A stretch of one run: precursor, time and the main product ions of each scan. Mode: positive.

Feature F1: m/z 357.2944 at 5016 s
mz 115.0376 intensity 100
mz 133.0481 intensity 6
mz 205.9600 intensity 6
mz 234.8253 intensity 4
mz 247.2351 intensity 6
mz 287.0024 intensity 11
mz 296.9185 intensity 6
mz 314.9213 intensity 5
mz 317.1368 intensity 4
mz 332.9296 intensity 6
mz 339.2256 intensity 4
mz 339.2706 intensity 5
mz 350.9453 intensity 5
mz 357.2899 intensity 17

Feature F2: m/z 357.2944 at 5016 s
mz 113.0899 intensity 7
mz 115.0070 intensity 38
mz 133.0636 intensity 21
mz 213.2166 intensity 6
mz 227.2051 intensity 13
mz 245.2060 intensity 100
mz 265.2236 intensity 11
mz 297.0412 intensity 33
mz 299.2261 intensity 7
mz 313.2035 intensity 6
mz 321.3325 intensity 5
mz 339.3186 intensity 63
mz 340.1978 intensity 16
mz 348.6976 intensity 10

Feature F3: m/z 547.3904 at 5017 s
mz 120.9938 intensity 3
mz 121.0634 intensity 3
mz 123.1156 intensity 3
mz 133.0846 intensity 11
mz 177.1092 intensity 2
mz 193.0101 intensity 11
mz 263.0150 intensity 9
mz 292.2323 intensity 4
mz 305.1344 intensity 100
mz 467.2213 intensity 3

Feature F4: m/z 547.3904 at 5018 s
mz 305.1243 intensity 100
mz 323.1466 intensity 20
mz 417.3541 intensity 5
mz 434.3766 intensity 4
mz 435.2901 intensity 57
mz 463.1496 intensity 2
mz 486.6783 intensity 2
mz 487.3597 intensity 11
mz 489.2004 intensity 9
mz 525.1227 intensity 3
mz 528.4480 intensity 2
mz 529.4572 intensity 29
mz 530.4116 intensity 44
mz 538.7745 intensity 5

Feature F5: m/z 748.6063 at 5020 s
mz 183.9820 intensity 100
mz 184.9992 intensity 9
mz 186.0091 intensity 3
mz 364.2909 intensity 13
mz 385.2842 intensity 7
mz 563.4391 intensity 10
mz 607.4431 intensity 4
mz 674.5817 intensity 3
mz 688.2651 intensity 4
mz 690.0624 intensity 4
mz 705.4615 intensity 5
mz 729.8837 intensity 4
mz 730.7125 intensity 13
mz 731.6786 intensity 10

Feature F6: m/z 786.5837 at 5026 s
mz 184.1217 intensity 100
mz 313.3652 intensity 2
mz 439.1897 intensity 3
mz 503.2522 intensity 3
mz 603.6414 intensity 3
mz 645.7447 intensity 3
mz 700.7391 intensity 3
mz 701.7632 intensity 3
mz 724.7019 intensity 3
mz 726.0231 intensity 3
mz 727.8284 intensity 14
mz 754.2229 intensity 4
mz 768.7167 intensity 26
mz 769.7512 intensity 6

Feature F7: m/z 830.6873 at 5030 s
mz 183.9870 intensity 100
mz 185.0112 intensity 2
mz 566.5624 intensity 2
mz 574.7985 intensity 7
mz 689.7312 intensity 3
mz 771.6334 intensity 3
mz 812.7523 intensity 6

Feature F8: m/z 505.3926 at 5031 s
mz 234.9857 intensity 9
mz 411.2303 intensity 13
mz 417.2578 intensity 7
mz 419.8960 intensity 7
mz 445.1028 intensity 63
mz 446.1529 intensity 18
mz 447.1547 intensity 48
mz 462.5604 intensity 11
mz 487.3239 intensity 100
mz 488.3337 intensity 70
mz 489.1540 intensity 7
mz 496.0692 intensity 11
mz 496.8816 intensity 30
mz 497.5299 intensity 7

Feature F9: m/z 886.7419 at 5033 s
mz 184.0792 intensity 100
mz 185.0019 intensity 26
mz 604.3779 intensity 15
mz 630.4219 intensity 7
mz 712.5541 intensity 6
mz 801.3993 intensity 6
mz 802.4066 intensity 6
mz 804.2616 intensity 8
mz 826.7594 intensity 19
mz 829.4666 intensity 6
mz 850.8435 intensity 5
mz 868.1593 intensity 20
mz 868.8842 intensity 39
mz 869.6594 intensity 25

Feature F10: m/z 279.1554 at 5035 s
mz 95.0842 intensity 31
mz 109.0999 intensity 22
mz 121.0996 intensity 20
mz 123.0788 intensity 21
mz 123.1152 intensity 26
mz 149.0215 intensity 100
mz 201.0433 intensity 28
mz 205.9705 intensity 25
mz 206.9717 intensity 23
mz 207.9728 intensity 33
mz 218.9049 intensity 23
mz 219.0367 intensity 55
mz 222.9733 intensity 18
mz 261.1608 intensity 18

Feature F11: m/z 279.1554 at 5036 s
mz 149.0457 intensity 17
mz 167.0427 intensity 17
mz 183.1820 intensity 20
mz 205.0992 intensity 88
mz 209.0556 intensity 12
mz 219.0668 intensity 56
mz 221.1777 intensity 20
mz 233.2611 intensity 15
mz 234.1067 intensity 14
mz 235.0944 intensity 23
mz 243.2322 intensity 19
mz 247.1914 intensity 15
mz 261.2341 intensity 100
mz 262.1991 intensity 27

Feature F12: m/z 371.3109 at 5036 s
mz 101.0586 intensity 40
mz 104.9912 intensity 17
mz 106.0850 intensity 12
mz 111.0428 intensity 93
mz 116.9666 intensity 23
mz 129.0531 intensity 82
mz 133.0843 intensity 21
mz 147.0636 intensity 13
mz 195.0336 intensity 100
mz 268.2599 intensity 14
mz 285.0058 intensity 22
mz 285.9027 intensity 19
mz 310.9910 intensity 8
mz 355.0665 intensity 11

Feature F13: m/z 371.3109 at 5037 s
mz 111.0693 intensity 4
mz 128.9500 intensity 22
mz 147.0110 intensity 19
mz 241.0941 intensity 30
mz 259.1188 intensity 100
mz 268.2645 intensity 4
mz 310.9910 intensity 8
mz 313.0832 intensity 2
mz 329.0832 intensity 3
mz 353.1750 intensity 15
mz 354.2731 intensity 9
mz 355.0326 intensity 27

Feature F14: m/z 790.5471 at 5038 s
mz 120.9647 intensity 3
mz 128.1051 intensity 7
mz 133.0844 intensity 6
mz 146.9802 intensity 2
mz 164.0065 intensity 2
mz 184.0708 intensity 100
mz 185.0747 intensity 13
mz 186.0749 intensity 6
mz 649.5095 intensity 4
mz 731.4836 intensity 2

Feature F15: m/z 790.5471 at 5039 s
mz 184.1456 intensity 34
mz 591.4492 intensity 100
mz 605.6599 intensity 30
mz 649.6365 intensity 51
mz 678.8606 intensity 13
mz 706.0476 intensity 15
mz 729.3214 intensity 20
mz 730.6111 intensity 28
mz 731.5941 intensity 90
mz 732.3983 intensity 13
mz 747.5225 intensity 40
mz 748.4915 intensity 21
mz 772.7285 intensity 37
mz 773.5410 intensity 40

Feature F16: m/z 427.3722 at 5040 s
mz 95.0844 intensity 5
mz 101.0586 intensity 56
mz 109.0993 intensity 4
mz 111.0427 intensity 100
mz 129.0530 intensity 62
mz 139.1103 intensity 5
mz 147.0637 intensity 6
mz 185.1151 intensity 10
mz 203.1251 intensity 4
mz 234.1098 intensity 4
mz 295.1454 intensity 5
mz 300.9484 intensity 4
mz 312.9186 intensity 9
mz 353.1886 intensity 6

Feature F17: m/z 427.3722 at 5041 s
mz 111.0163 intensity 4
mz 128.9336 intensity 14
mz 185.1438 intensity 3
mz 269.1586 intensity 100
mz 287.1805 intensity 24
mz 315.2910 intensity 6
mz 367.0268 intensity 7
mz 369.2327 intensity 4
mz 409.3151 intensity 12
mz 410.2201 intensity 6

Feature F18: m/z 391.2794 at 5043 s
mz 113.0581 intensity 31
mz 148.9654 intensity 88
mz 166.9764 intensity 24
mz 261.0800 intensity 25
mz 279.1235 intensity 100
mz 331.1401 intensity 4
mz 373.3163 intensity 5

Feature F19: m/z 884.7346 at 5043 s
mz 184.0099 intensity 100
mz 185.0927 intensity 2
mz 504.3354 intensity 2
mz 599.9336 intensity 2
mz 600.6027 intensity 3
mz 602.7528 intensity 2
mz 701.8683 intensity 2
mz 824.2699 intensity 4
mz 825.7649 intensity 2
mz 866.8876 intensity 5

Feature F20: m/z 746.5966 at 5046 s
mz 183.9728 intensity 100
mz 185.0699 intensity 2
mz 547.4731 intensity 11
mz 605.5444 intensity 32
mz 686.3392 intensity 4
mz 687.7229 intensity 2
mz 703.4385 intensity 9
mz 727.7854 intensity 3
mz 728.7990 intensity 6
mz 729.6188 intensity 7

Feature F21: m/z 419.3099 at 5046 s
mz 109.0999 intensity 8
mz 117.0678 intensity 6
mz 123.0782 intensity 6
mz 135.0787 intensity 21
mz 135.1150 intensity 6
mz 149.0213 intensity 100
mz 184.0684 intensity 4
mz 206.9644 intensity 5
mz 222.9753 intensity 4
mz 264.8982 intensity 4
mz 275.9702 intensity 8
mz 318.9655 intensity 7
mz 360.8334 intensity 24
mz 361.1642 intensity 8

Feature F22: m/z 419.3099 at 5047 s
mz 127.1612 intensity 50
mz 149.0703 intensity 16
mz 167.1994 intensity 4
mz 275.0704 intensity 100
mz 289.3014 intensity 4
mz 293.2194 intensity 34
mz 317.1131 intensity 4
mz 359.1957 intensity 10
mz 360.1871 intensity 4
mz 361.1573 intensity 9
mz 377.1528 intensity 3
mz 378.4055 intensity 3
mz 401.2691 intensity 32
mz 402.3169 intensity 13

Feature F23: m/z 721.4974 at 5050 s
mz 183.9729 intensity 100
mz 184.9968 intensity 11
mz 373.2098 intensity 4
mz 636.3926 intensity 6
mz 660.3176 intensity 5
mz 661.4070 intensity 20
mz 663.1079 intensity 22
mz 665.4940 intensity 7
mz 675.3186 intensity 6
mz 676.5156 intensity 4
mz 677.4303 intensity 6
mz 685.2374 intensity 10
mz 703.4860 intensity 36
mz 704.3337 intensity 6

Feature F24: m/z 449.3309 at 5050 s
mz 141.0773 intensity 12
mz 178.9711 intensity 10
mz 291.2668 intensity 10
mz 319.2803 intensity 6
mz 347.2504 intensity 8
mz 365.1259 intensity 9
mz 389.1568 intensity 35
mz 390.2947 intensity 8
mz 391.1754 intensity 40
mz 406.2182 intensity 17
mz 407.1692 intensity 11
mz 413.3803 intensity 10
mz 431.3508 intensity 100
mz 432.1995 intensity 26

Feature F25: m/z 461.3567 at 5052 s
mz 95.0845 intensity 6
mz 109.0997 intensity 11
mz 123.1155 intensity 9
mz 137.9985 intensity 26
mz 149.0217 intensity 44
mz 161.9990 intensity 9
mz 179.0240 intensity 27
mz 222.9735 intensity 100
mz 223.9748 intensity 25
mz 224.9757 intensity 24
mz 403.2248 intensity 8
mz 443.2801 intensity 6
mz 459.1854 intensity 9
mz 461.3633 intensity 12

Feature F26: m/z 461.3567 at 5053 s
mz 141.1094 intensity 16
mz 289.1019 intensity 45
mz 303.2359 intensity 18
mz 307.2752 intensity 16
mz 335.1550 intensity 14
mz 343.0102 intensity 13
mz 376.2101 intensity 17
mz 387.2284 intensity 23
mz 401.1083 intensity 72
mz 403.2411 intensity 72
mz 405.2644 intensity 19
mz 419.2333 intensity 15
mz 443.3451 intensity 100
mz 444.3257 intensity 44

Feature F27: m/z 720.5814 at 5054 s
mz 183.9925 intensity 100
mz 185.1237 intensity 4
mz 533.3652 intensity 3
mz 579.5781 intensity 3
mz 594.4242 intensity 5
mz 634.9701 intensity 6
mz 660.3065 intensity 7
mz 661.9017 intensity 2
mz 676.1156 intensity 3
mz 678.5615 intensity 3
mz 685.4095 intensity 3
mz 702.3955 intensity 16
mz 703.6774 intensity 5
mz 711.3130 intensity 2

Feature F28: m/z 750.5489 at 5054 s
mz 124.9984 intensity 3
mz 184.0708 intensity 100
mz 185.0743 intensity 20
mz 186.0747 intensity 6
mz 316.8994 intensity 3
mz 361.2698 intensity 3
mz 387.2844 intensity 6
mz 398.9891 intensity 9
mz 399.9916 intensity 9
mz 400.9917 intensity 19

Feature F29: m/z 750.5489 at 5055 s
mz 183.9791 intensity 100
mz 184.9516 intensity 42
mz 364.3046 intensity 60
mz 387.3010 intensity 30
mz 390.3567 intensity 71
mz 609.6052 intensity 32
mz 690.4329 intensity 58
mz 691.9204 intensity 77
mz 693.0463 intensity 28
mz 707.4487 intensity 59
mz 714.4922 intensity 25
mz 732.1152 intensity 36
mz 732.7463 intensity 65
mz 733.6068 intensity 36

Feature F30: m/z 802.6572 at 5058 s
mz 183.9998 intensity 100
mz 185.0873 intensity 3
mz 518.2910 intensity 3
mz 520.4407 intensity 2
mz 550.7271 intensity 3
mz 574.6669 intensity 4
mz 658.5884 intensity 4
mz 718.6461 intensity 2
mz 741.2687 intensity 3
mz 743.1086 intensity 6
mz 759.5840 intensity 9
mz 778.3070 intensity 2
mz 784.5940 intensity 14
mz 785.4537 intensity 4

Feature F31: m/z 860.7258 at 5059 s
mz 183.9868 intensity 100
mz 184.9678 intensity 19
mz 186.0894 intensity 7
mz 478.3683 intensity 4
mz 604.3311 intensity 5
mz 773.6490 intensity 6
mz 799.8153 intensity 5
mz 801.5515 intensity 10
mz 802.7612 intensity 9
mz 814.9839 intensity 5
mz 825.4319 intensity 10
mz 842.3873 intensity 14
mz 843.4667 intensity 31
mz 852.0591 intensity 5

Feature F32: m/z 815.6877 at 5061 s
mz 184.0691 intensity 100
mz 537.4890 intensity 10
mz 559.4126 intensity 22
mz 630.7820 intensity 8
mz 674.5544 intensity 8
mz 739.6372 intensity 8
mz 753.1681 intensity 7
mz 756.4255 intensity 10
mz 757.4069 intensity 13
mz 779.7979 intensity 16
mz 785.7179 intensity 12
mz 797.7535 intensity 33
mz 798.8792 intensity 13
mz 799.8982 intensity 10

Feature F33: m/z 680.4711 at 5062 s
mz 184.0573 intensity 14
mz 309.2243 intensity 16
mz 396.6855 intensity 11
mz 568.2567 intensity 14
mz 586.3539 intensity 11
mz 595.2437 intensity 12
mz 620.4042 intensity 30
mz 622.2504 intensity 47
mz 624.3970 intensity 39
mz 657.7405 intensity 24
mz 661.9590 intensity 45
mz 662.6003 intensity 100
mz 663.4670 intensity 95
mz 664.2021 intensity 11

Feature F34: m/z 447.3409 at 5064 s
mz 99.1174 intensity 9
mz 141.1003 intensity 54
mz 148.9609 intensity 6
mz 289.0085 intensity 100
mz 307.1458 intensity 33
mz 387.1789 intensity 11
mz 388.3953 intensity 2
mz 389.1637 intensity 6
mz 391.2938 intensity 3
mz 403.2639 intensity 3
mz 406.4988 intensity 2
mz 415.2842 intensity 2
mz 429.3743 intensity 21
mz 430.2668 intensity 7

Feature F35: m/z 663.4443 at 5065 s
mz 439.1977 intensity 13
mz 495.2596 intensity 100
mz 551.3207 intensity 66
mz 607.3828 intensity 17

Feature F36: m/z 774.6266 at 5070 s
mz 183.9943 intensity 100
mz 184.9360 intensity 3
mz 463.3453 intensity 2
mz 510.4820 intensity 3
mz 614.4064 intensity 2
mz 633.5802 intensity 3
mz 714.5377 intensity 3
mz 723.0255 intensity 3
mz 731.6044 intensity 25
mz 738.8259 intensity 2
mz 756.6465 intensity 10
mz 757.6949 intensity 6
mz 758.3615 intensity 3
mz 769.9806 intensity 2

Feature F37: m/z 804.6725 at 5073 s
mz 184.0061 intensity 100
mz 185.0554 intensity 8
mz 451.3726 intensity 5
mz 578.7079 intensity 5
mz 591.4530 intensity 14
mz 657.6854 intensity 4
mz 664.1133 intensity 4
mz 674.6490 intensity 5
mz 744.7412 intensity 7
mz 745.5748 intensity 19
mz 746.4065 intensity 5
mz 761.6964 intensity 9
mz 786.7185 intensity 17
mz 787.7839 intensity 5

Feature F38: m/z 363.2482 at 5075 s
mz 99.1150 intensity 34
mz 148.9958 intensity 30
mz 195.1747 intensity 9
mz 247.0787 intensity 100
mz 265.1533 intensity 18
mz 289.1710 intensity 4
mz 303.0081 intensity 32
mz 304.0300 intensity 6
mz 305.0944 intensity 22
mz 307.2484 intensity 9
mz 319.2628 intensity 7
mz 327.2420 intensity 6
mz 345.2645 intensity 38
mz 346.1877 intensity 11

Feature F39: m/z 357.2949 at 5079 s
mz 115.0378 intensity 100
mz 197.1141 intensity 5
mz 224.9747 intensity 9
mz 266.9966 intensity 6
mz 273.9735 intensity 5
mz 287.0041 intensity 19
mz 314.9213 intensity 12
mz 315.0089 intensity 6
mz 332.9330 intensity 7
mz 339.1509 intensity 5
mz 339.1848 intensity 6
mz 339.2234 intensity 6
mz 350.9464 intensity 5
mz 357.2900 intensity 22

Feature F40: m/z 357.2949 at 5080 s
mz 115.0687 intensity 47
mz 132.9704 intensity 27
mz 213.1608 intensity 7
mz 226.9458 intensity 12
mz 245.1371 intensity 100
mz 269.0916 intensity 11
mz 283.2950 intensity 20
mz 297.0717 intensity 35
mz 299.2032 intensity 14
mz 300.9027 intensity 10
mz 315.0594 intensity 17
mz 321.1946 intensity 14
mz 339.1789 intensity 94
mz 348.7025 intensity 7

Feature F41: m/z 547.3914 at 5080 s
mz 109.0997 intensity 3
mz 120.9940 intensity 2
mz 121.0632 intensity 3
mz 133.0843 intensity 11
mz 165.0894 intensity 3
mz 179.0244 intensity 3
mz 193.0103 intensity 12
mz 207.9641 intensity 2
mz 221.1134 intensity 2
mz 224.9733 intensity 3
mz 248.2055 intensity 3
mz 263.0150 intensity 9
mz 292.2324 intensity 6
mz 305.1345 intensity 100

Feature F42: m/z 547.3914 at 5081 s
mz 305.0877 intensity 100
mz 323.0746 intensity 23
mz 417.2721 intensity 6
mz 435.3049 intensity 57
mz 471.3267 intensity 2
mz 487.1819 intensity 12
mz 488.2842 intensity 3
mz 489.2440 intensity 7
mz 529.3542 intensity 22
mz 530.3881 intensity 48

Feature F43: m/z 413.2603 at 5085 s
mz 129.1105 intensity 1
mz 255.2007 intensity 2
mz 269.1620 intensity 1
mz 301.0895 intensity 45
mz 325.1622 intensity 1
mz 328.0699 intensity 1
mz 339.1159 intensity 1
mz 353.1796 intensity 4
mz 354.9249 intensity 3
mz 371.1050 intensity 3
mz 377.2435 intensity 1
mz 395.2938 intensity 10
mz 396.2111 intensity 2
mz 413.2663 intensity 100

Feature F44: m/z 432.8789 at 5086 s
mz 99.0311 intensity 2
mz 208.9385 intensity 8
mz 210.9471 intensity 9
mz 318.9619 intensity 11
mz 320.9037 intensity 100
mz 322.8949 intensity 79
mz 414.2791 intensity 5
mz 415.3524 intensity 15
mz 416.3856 intensity 3

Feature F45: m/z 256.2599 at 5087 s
mz 124.0863 intensity 4
mz 143.0767 intensity 5
mz 160.0750 intensity 6
mz 179.2150 intensity 5
mz 181.1328 intensity 5
mz 196.0875 intensity 48
mz 197.0416 intensity 7
mz 210.1304 intensity 4
mz 213.1244 intensity 5
mz 214.2034 intensity 20
mz 220.1898 intensity 12
mz 221.2660 intensity 7
mz 238.2101 intensity 100
mz 239.1949 intensity 52

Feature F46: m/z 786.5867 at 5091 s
mz 183.9789 intensity 100
mz 296.1029 intensity 3
mz 392.2822 intensity 3
mz 441.4075 intensity 4
mz 486.5384 intensity 3
mz 538.4926 intensity 5
mz 544.5120 intensity 5
mz 603.4451 intensity 4
mz 620.4306 intensity 3
mz 710.6975 intensity 4
mz 727.6360 intensity 3
mz 728.5402 intensity 8
mz 768.7800 intensity 19
mz 770.6013 intensity 4

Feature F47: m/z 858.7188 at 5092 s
mz 184.0051 intensity 100
mz 594.6290 intensity 3
mz 840.4088 intensity 2
mz 841.4285 intensity 3

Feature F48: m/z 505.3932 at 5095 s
mz 347.1381 intensity 7
mz 434.2278 intensity 8
mz 443.3416 intensity 9
mz 445.2112 intensity 34
mz 446.1734 intensity 23
mz 447.2412 intensity 26
mz 461.0055 intensity 9
mz 462.2089 intensity 8
mz 463.2699 intensity 9
mz 464.4955 intensity 11
mz 487.4187 intensity 100
mz 488.3393 intensity 89
mz 489.2939 intensity 11
mz 496.9127 intensity 20

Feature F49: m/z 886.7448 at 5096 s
mz 184.0175 intensity 100
mz 184.9473 intensity 6
mz 504.4223 intensity 12
mz 630.5081 intensity 5
mz 645.4452 intensity 9
mz 801.6035 intensity 5
mz 825.9822 intensity 8
mz 826.5991 intensity 9
mz 843.6495 intensity 6
mz 850.7166 intensity 10
mz 859.4717 intensity 6
mz 868.5991 intensity 29
mz 869.3123 intensity 14
mz 869.9152 intensity 11

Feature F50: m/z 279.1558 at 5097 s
mz 95.0845 intensity 21
mz 109.0998 intensity 22
mz 123.1157 intensity 14
mz 149.0215 intensity 100
mz 201.0439 intensity 14
mz 205.9714 intensity 19
mz 206.9706 intensity 17
mz 207.9739 intensity 16
mz 218.9047 intensity 25
mz 219.0373 intensity 32
mz 222.9735 intensity 15
mz 237.0004 intensity 14
mz 261.1629 intensity 20
mz 261.2154 intensity 23

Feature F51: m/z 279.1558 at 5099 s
mz 148.9671 intensity 19
mz 159.0869 intensity 7
mz 167.1102 intensity 12
mz 179.0750 intensity 11
mz 205.0077 intensity 72
mz 215.0952 intensity 10
mz 218.9872 intensity 25
mz 233.2107 intensity 33
mz 237.1002 intensity 13
mz 243.2857 intensity 20
mz 244.2374 intensity 9
mz 250.1786 intensity 9
mz 261.1860 intensity 100
mz 277.1903 intensity 10

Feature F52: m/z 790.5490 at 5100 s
mz 128.1054 intensity 6
mz 133.0842 intensity 5
mz 146.9790 intensity 3
mz 184.0710 intensity 100
mz 185.0745 intensity 11
mz 186.0751 intensity 5
mz 649.5097 intensity 7
mz 731.4893 intensity 2
mz 790.5452 intensity 4

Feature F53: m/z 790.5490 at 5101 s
mz 184.0647 intensity 21
mz 407.2757 intensity 11
mz 480.5409 intensity 20
mz 534.4242 intensity 11
mz 591.4407 intensity 39
mz 605.5865 intensity 36
mz 649.5250 intensity 60
mz 663.4763 intensity 31
mz 714.5391 intensity 13
mz 731.6316 intensity 40
mz 747.5477 intensity 100
mz 763.5148 intensity 11
mz 772.8833 intensity 24
mz 773.8511 intensity 41

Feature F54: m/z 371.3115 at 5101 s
mz 101.0586 intensity 39
mz 104.9910 intensity 15
mz 106.0852 intensity 7
mz 111.0428 intensity 81
mz 116.9668 intensity 24
mz 129.0531 intensity 72
mz 133.0842 intensity 18
mz 147.0632 intensity 9
mz 195.0335 intensity 100
mz 266.9969 intensity 7
mz 268.2608 intensity 13
mz 285.0056 intensity 21
mz 285.9005 intensity 14
mz 371.3151 intensity 18

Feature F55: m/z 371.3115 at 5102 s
mz 111.0987 intensity 3
mz 128.9844 intensity 22
mz 147.0003 intensity 22
mz 241.0779 intensity 33
mz 259.1237 intensity 100
mz 268.3061 intensity 4
mz 288.9016 intensity 3
mz 311.0380 intensity 7
mz 313.1308 intensity 2
mz 329.1148 intensity 6
mz 353.1844 intensity 16
mz 354.1406 intensity 6
mz 355.0694 intensity 31

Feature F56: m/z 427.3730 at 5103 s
mz 95.0847 intensity 5
mz 101.0586 intensity 58
mz 111.0428 intensity 100
mz 129.0531 intensity 50
mz 139.1098 intensity 3
mz 147.0635 intensity 5
mz 185.1150 intensity 7
mz 203.1247 intensity 4
mz 269.2080 intensity 4
mz 295.1487 intensity 6
mz 300.9511 intensity 6
mz 312.9182 intensity 6
mz 324.3233 intensity 4
mz 353.1903 intensity 5

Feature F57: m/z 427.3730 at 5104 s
mz 110.9902 intensity 4
mz 129.0215 intensity 14
mz 141.1836 intensity 3
mz 185.1410 intensity 3
mz 269.1508 intensity 100
mz 287.2217 intensity 24
mz 315.3109 intensity 9
mz 367.0698 intensity 10
mz 368.1004 intensity 2
mz 369.1112 intensity 4
mz 409.2782 intensity 13
mz 410.2704 intensity 7

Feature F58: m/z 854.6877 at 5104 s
mz 146.9800 intensity 5
mz 184.0710 intensity 100
mz 649.6392 intensity 9
mz 671.6216 intensity 3
mz 795.6116 intensity 26
mz 854.6895 intensity 11

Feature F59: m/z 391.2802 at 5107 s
mz 71.0652 intensity 9
mz 113.0909 intensity 30
mz 149.0049 intensity 89
mz 166.9598 intensity 17
mz 261.1408 intensity 17
mz 279.1177 intensity 100
mz 331.1946 intensity 2
mz 373.1563 intensity 6
mz 374.1887 intensity 2

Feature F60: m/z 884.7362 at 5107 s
mz 183.9859 intensity 100
mz 592.5645 intensity 2
mz 601.5831 intensity 7
mz 602.3740 intensity 2
mz 617.5041 intensity 3
mz 627.7395 intensity 4
mz 699.5277 intensity 3
mz 797.7426 intensity 2
mz 824.5577 intensity 8
mz 825.6953 intensity 7
mz 826.6613 intensity 3
mz 840.7192 intensity 4
mz 866.8170 intensity 6
mz 867.8286 intensity 4

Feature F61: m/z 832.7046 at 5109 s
mz 184.0367 intensity 100
mz 185.1100 intensity 5
mz 186.0782 intensity 4
mz 594.5822 intensity 5
mz 649.8722 intensity 3
mz 745.7153 intensity 3
mz 773.7802 intensity 6
mz 814.8519 intensity 7
mz 815.7797 intensity 3

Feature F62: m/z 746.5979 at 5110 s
mz 184.0255 intensity 100
mz 184.9908 intensity 2
mz 547.3009 intensity 10
mz 605.5814 intensity 39
mz 685.8696 intensity 2
mz 686.6334 intensity 4
mz 703.4862 intensity 5
mz 727.8756 intensity 7
mz 728.7814 intensity 10
mz 729.6810 intensity 8

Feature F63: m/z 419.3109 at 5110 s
mz 95.0847 intensity 9
mz 97.0997 intensity 5
mz 109.1000 intensity 8
mz 121.1001 intensity 5
mz 123.0801 intensity 5
mz 123.1146 intensity 6
mz 135.0788 intensity 19
mz 149.0215 intensity 100
mz 205.9688 intensity 5
mz 222.9731 intensity 5
mz 275.9723 intensity 5
mz 318.9637 intensity 13
mz 360.8333 intensity 26
mz 401.2654 intensity 5

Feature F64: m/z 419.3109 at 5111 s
mz 127.0506 intensity 48
mz 148.9589 intensity 15
mz 275.1024 intensity 100
mz 289.2204 intensity 4
mz 293.1305 intensity 39
mz 359.0951 intensity 20
mz 360.0043 intensity 3
mz 361.0814 intensity 7
mz 376.4229 intensity 4
mz 377.2398 intensity 4
mz 378.3040 intensity 2
mz 401.3261 intensity 34
mz 402.3550 intensity 13
mz 403.3295 intensity 3

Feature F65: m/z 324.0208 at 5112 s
mz 119.0771 intensity 2
mz 240.0955 intensity 2
mz 245.0966 intensity 2
mz 263.9374 intensity 100
mz 264.9074 intensity 46
mz 265.9130 intensity 3
mz 267.1884 intensity 3
mz 268.2586 intensity 4
mz 279.2345 intensity 3
mz 280.0180 intensity 4
mz 282.1404 intensity 6
mz 305.3059 intensity 14
mz 306.1909 intensity 20
mz 307.2369 intensity 12

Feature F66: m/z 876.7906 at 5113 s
mz 95.0846 intensity 14
mz 97.1002 intensity 5
mz 109.0997 intensity 9
mz 135.1161 intensity 5
mz 146.9802 intensity 20
mz 184.0709 intensity 100
mz 185.0746 intensity 16
mz 265.2505 intensity 13
mz 577.5102 intensity 62
mz 603.5272 intensity 35
mz 693.6101 intensity 5
mz 771.7437 intensity 4
mz 817.5984 intensity 15
mz 831.1378 intensity 4

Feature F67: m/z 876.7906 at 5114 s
mz 184.1241 intensity 7
mz 575.5539 intensity 8
mz 577.5458 intensity 100
mz 579.5342 intensity 5
mz 597.2957 intensity 6
mz 603.5496 intensity 24
mz 605.6275 intensity 3
mz 693.6327 intensity 3
mz 784.9882 intensity 3
mz 817.6945 intensity 80
mz 818.6217 intensity 7
mz 858.7131 intensity 9
mz 859.7594 intensity 14
mz 867.8663 intensity 4

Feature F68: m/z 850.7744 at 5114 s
mz 95.0844 intensity 7
mz 123.1153 intensity 6
mz 146.9798 intensity 59
mz 184.0708 intensity 100
mz 316.9015 intensity 8
mz 398.9914 intensity 29
mz 400.9923 intensity 90
mz 551.4929 intensity 24
mz 577.5104 intensity 37
mz 645.6108 intensity 17
mz 667.5908 intensity 21
mz 674.9396 intensity 43
mz 764.8445 intensity 14
mz 791.5825 intensity 54

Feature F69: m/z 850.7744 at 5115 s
mz 549.5480 intensity 3
mz 551.6624 intensity 22
mz 571.6036 intensity 4
mz 577.5909 intensity 20
mz 594.5945 intensity 3
mz 605.8440 intensity 5
mz 667.8445 intensity 7
mz 704.6991 intensity 4
mz 790.8467 intensity 5
mz 791.6381 intensity 100
mz 792.6318 intensity 7
mz 807.2645 intensity 3
mz 832.6510 intensity 13
mz 833.7371 intensity 6

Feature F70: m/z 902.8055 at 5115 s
mz 95.0845 intensity 2
mz 109.0996 intensity 2
mz 124.9985 intensity 2
mz 146.9799 intensity 2
mz 184.0708 intensity 100
mz 185.0744 intensity 16
mz 186.0754 intensity 6
mz 265.2498 intensity 4
mz 603.5264 intensity 21
mz 719.6201 intensity 3
mz 843.6087 intensity 4

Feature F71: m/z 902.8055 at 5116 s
mz 183.9789 intensity 5
mz 575.6763 intensity 6
mz 577.8259 intensity 4
mz 601.7347 intensity 6
mz 603.5828 intensity 100
mz 604.4381 intensity 7
mz 605.7294 intensity 7
mz 621.6074 intensity 8
mz 623.5900 intensity 6
mz 629.5095 intensity 6
mz 843.6985 intensity 45
mz 844.6553 intensity 5
mz 884.7115 intensity 15
mz 885.8246 intensity 42

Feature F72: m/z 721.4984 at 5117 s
mz 183.9997 intensity 100
mz 184.9892 intensity 11
mz 595.4392 intensity 8
mz 623.5592 intensity 5
mz 636.1711 intensity 8
mz 660.9375 intensity 13
mz 661.6968 intensity 7
mz 662.9741 intensity 12
mz 677.1200 intensity 7
mz 685.6531 intensity 4
mz 689.5658 intensity 6
mz 702.5417 intensity 11
mz 703.5754 intensity 24
mz 704.3112 intensity 5

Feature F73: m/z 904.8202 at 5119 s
mz 577.5895 intensity 10
mz 603.6311 intensity 9
mz 605.5571 intensity 31
mz 623.6538 intensity 3
mz 631.7546 intensity 10
mz 721.8053 intensity 5
mz 819.9093 intensity 2
mz 830.8669 intensity 2
mz 844.7952 intensity 9
mz 845.7592 intensity 100
mz 846.6368 intensity 11
mz 886.7048 intensity 4
mz 887.9392 intensity 7
mz 888.8152 intensity 2

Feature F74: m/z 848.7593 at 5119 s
mz 146.9794 intensity 25
mz 184.0709 intensity 100
mz 185.0741 intensity 15
mz 205.9624 intensity 6
mz 398.9890 intensity 21
mz 549.4790 intensity 41
mz 575.4948 intensity 34
mz 577.5106 intensity 21
mz 603.5248 intensity 8
mz 643.5952 intensity 6
mz 672.9385 intensity 24
mz 702.6774 intensity 9
mz 724.6564 intensity 7
mz 789.5645 intensity 22

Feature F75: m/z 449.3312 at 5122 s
mz 141.1563 intensity 13
mz 178.9669 intensity 8
mz 289.1156 intensity 7
mz 290.1587 intensity 8
mz 291.2491 intensity 13
mz 389.1883 intensity 55
mz 391.0067 intensity 42
mz 403.3297 intensity 9
mz 405.1453 intensity 17
mz 406.2254 intensity 6
mz 407.2289 intensity 8
mz 431.3970 intensity 100
mz 432.3245 intensity 23
mz 433.5273 intensity 7

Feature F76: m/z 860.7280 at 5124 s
mz 183.9941 intensity 100
mz 185.0443 intensity 34
mz 186.1071 intensity 9
mz 504.3140 intensity 13
mz 589.6160 intensity 7
mz 604.1065 intensity 12
mz 773.6740 intensity 8
mz 800.5018 intensity 9
mz 801.7885 intensity 9
mz 804.6423 intensity 7
mz 829.2582 intensity 7
mz 830.9083 intensity 9
mz 842.6812 intensity 30
mz 843.7247 intensity 10

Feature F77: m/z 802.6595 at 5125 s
mz 184.0128 intensity 100
mz 546.5007 intensity 10
mz 574.1552 intensity 2
mz 598.4062 intensity 2
mz 604.7788 intensity 2
mz 714.8182 intensity 3
mz 744.5098 intensity 4
mz 754.9733 intensity 3
mz 759.5542 intensity 5
mz 766.4496 intensity 3
mz 767.0734 intensity 2
mz 770.4938 intensity 3
mz 784.6989 intensity 10
mz 785.5643 intensity 4

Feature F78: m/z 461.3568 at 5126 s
mz 95.0845 intensity 6
mz 109.1000 intensity 9
mz 121.0995 intensity 5
mz 137.9991 intensity 22
mz 149.0213 intensity 38
mz 161.9980 intensity 8
mz 179.0247 intensity 28
mz 207.9686 intensity 5
mz 222.9734 intensity 100
mz 223.9751 intensity 37
mz 224.9760 intensity 19
mz 235.2057 intensity 5
mz 302.1546 intensity 5
mz 459.1834 intensity 11

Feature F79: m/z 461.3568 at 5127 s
mz 141.1221 intensity 35
mz 148.9653 intensity 14
mz 155.1510 intensity 20
mz 289.1944 intensity 26
mz 303.2402 intensity 14
mz 307.3210 intensity 11
mz 321.2122 intensity 11
mz 401.2603 intensity 75
mz 403.1624 intensity 99
mz 405.3224 intensity 14
mz 443.4229 intensity 100
mz 444.3150 intensity 53
mz 452.3385 intensity 13
mz 453.0552 intensity 16

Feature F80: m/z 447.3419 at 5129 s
mz 99.0522 intensity 3
mz 141.1182 intensity 60
mz 149.1459 intensity 6
mz 289.1139 intensity 100
mz 307.1184 intensity 30
mz 335.3980 intensity 3
mz 387.3392 intensity 5
mz 388.1628 intensity 4
mz 389.1671 intensity 5
mz 403.2395 intensity 5
mz 405.0360 intensity 4
mz 411.1895 intensity 7
mz 429.3273 intensity 22
mz 430.1494 intensity 11

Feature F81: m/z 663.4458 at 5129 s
mz 439.1979 intensity 14
mz 495.2599 intensity 100
mz 551.3210 intensity 70
mz 607.3829 intensity 19

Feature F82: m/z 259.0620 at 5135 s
mz 157.0317 intensity 8
mz 163.1036 intensity 10
mz 165.1780 intensity 6
mz 175.1455 intensity 8
mz 185.2224 intensity 13
mz 199.0128 intensity 22
mz 201.1346 intensity 15
mz 213.1556 intensity 24
mz 215.1866 intensity 10
mz 217.1914 intensity 32
mz 222.0141 intensity 8
mz 231.2674 intensity 7
mz 241.0437 intensity 100
mz 242.1979 intensity 22

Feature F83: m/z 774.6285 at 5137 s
mz 184.0610 intensity 100
mz 410.4113 intensity 2
mz 510.4310 intensity 4
mz 629.7391 intensity 3
mz 633.7225 intensity 5
mz 650.9836 intensity 2
mz 660.3624 intensity 2
mz 663.0974 intensity 3
mz 686.6335 intensity 4
mz 712.8062 intensity 2
mz 714.6024 intensity 3
mz 731.5522 intensity 22
mz 756.8358 intensity 14
mz 757.5835 intensity 9

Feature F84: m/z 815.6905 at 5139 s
mz 184.0592 intensity 100
mz 513.2960 intensity 7
mz 559.5096 intensity 18
mz 573.6288 intensity 15
mz 671.8165 intensity 7
mz 727.7687 intensity 7
mz 755.5405 intensity 20
mz 756.6534 intensity 16
mz 757.6637 intensity 18
mz 769.7671 intensity 8
mz 773.1932 intensity 13
mz 797.1309 intensity 20
mz 797.8861 intensity 84
mz 798.5804 intensity 15

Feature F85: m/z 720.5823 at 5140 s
mz 184.0094 intensity 100
mz 463.4293 intensity 5
mz 464.2461 intensity 3
mz 579.5622 intensity 5
mz 593.4752 intensity 6
mz 594.4796 intensity 8
mz 635.4460 intensity 3
mz 659.6748 intensity 3
mz 660.3710 intensity 5
mz 662.3594 intensity 8
mz 669.5721 intensity 3
mz 701.8590 intensity 7
mz 702.6195 intensity 13
mz 703.4971 intensity 15

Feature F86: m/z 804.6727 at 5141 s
mz 184.0542 intensity 100
mz 184.8888 intensity 10
mz 271.3283 intensity 5
mz 336.1605 intensity 4
mz 548.7490 intensity 7
mz 663.5950 intensity 7
mz 744.5841 intensity 14
mz 745.6659 intensity 17
mz 761.6661 intensity 9
mz 772.5055 intensity 11
mz 774.4083 intensity 8
mz 786.8815 intensity 6
mz 787.6091 intensity 20
mz 795.0337 intensity 8

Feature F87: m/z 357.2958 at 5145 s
mz 115.0376 intensity 100
mz 135.1146 intensity 7
mz 207.9615 intensity 9
mz 209.0757 intensity 9
mz 224.9737 intensity 9
mz 266.9968 intensity 8
mz 273.9694 intensity 7
mz 287.0024 intensity 14
mz 296.9179 intensity 12
mz 314.9200 intensity 10
mz 315.0084 intensity 10
mz 332.9309 intensity 12
mz 339.1914 intensity 8
mz 350.9419 intensity 7

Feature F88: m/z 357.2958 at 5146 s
mz 113.1444 intensity 14
mz 114.9459 intensity 22
mz 132.9551 intensity 19
mz 227.1723 intensity 23
mz 245.1264 intensity 100
mz 247.3048 intensity 6
mz 257.1877 intensity 4
mz 283.1736 intensity 11
mz 296.9164 intensity 22
mz 298.0761 intensity 4
mz 315.8401 intensity 6
mz 321.2359 intensity 10
mz 339.1782 intensity 51
mz 340.1036 intensity 11

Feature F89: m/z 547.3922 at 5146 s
mz 109.1001 intensity 2
mz 133.0841 intensity 11
mz 165.0883 intensity 4
mz 177.1100 intensity 3
mz 179.0230 intensity 2
mz 193.0102 intensity 11
mz 207.9655 intensity 3
mz 248.2063 intensity 3
mz 263.0141 intensity 9
mz 266.9790 intensity 2
mz 291.2278 intensity 2
mz 292.2319 intensity 3
mz 305.1341 intensity 100
mz 467.2078 intensity 3

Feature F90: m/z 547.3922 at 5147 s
mz 179.0723 intensity 2
mz 305.0901 intensity 100
mz 323.0909 intensity 28
mz 417.1392 intensity 8
mz 435.2202 intensity 68
mz 448.3641 intensity 3
mz 487.1087 intensity 16
mz 488.1117 intensity 5
mz 489.2631 intensity 9
mz 503.1099 intensity 4
mz 511.3338 intensity 4
mz 529.4785 intensity 29
mz 530.3948 intensity 46
mz 538.8829 intensity 3

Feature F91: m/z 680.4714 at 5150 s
mz 367.0743 intensity 11
mz 493.3770 intensity 14
mz 568.4451 intensity 16
mz 584.1266 intensity 14
mz 595.0643 intensity 14
mz 603.3721 intensity 11
mz 619.8171 intensity 18
mz 620.5326 intensity 27
mz 621.5798 intensity 9
mz 622.2708 intensity 33
mz 624.5167 intensity 58
mz 636.3157 intensity 10
mz 662.4160 intensity 100
mz 663.4556 intensity 61

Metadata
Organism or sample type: Homo sapiens
Acquired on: LTQ Orbitrap Velos
Extract: MPLEx chloroform/methanol, organic phase (lipids)
Treatment: mock infection
Method: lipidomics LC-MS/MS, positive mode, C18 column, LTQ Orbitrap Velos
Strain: Calu-3
Time: 24 h
Material: cultured lung cells, lipid extract
Study: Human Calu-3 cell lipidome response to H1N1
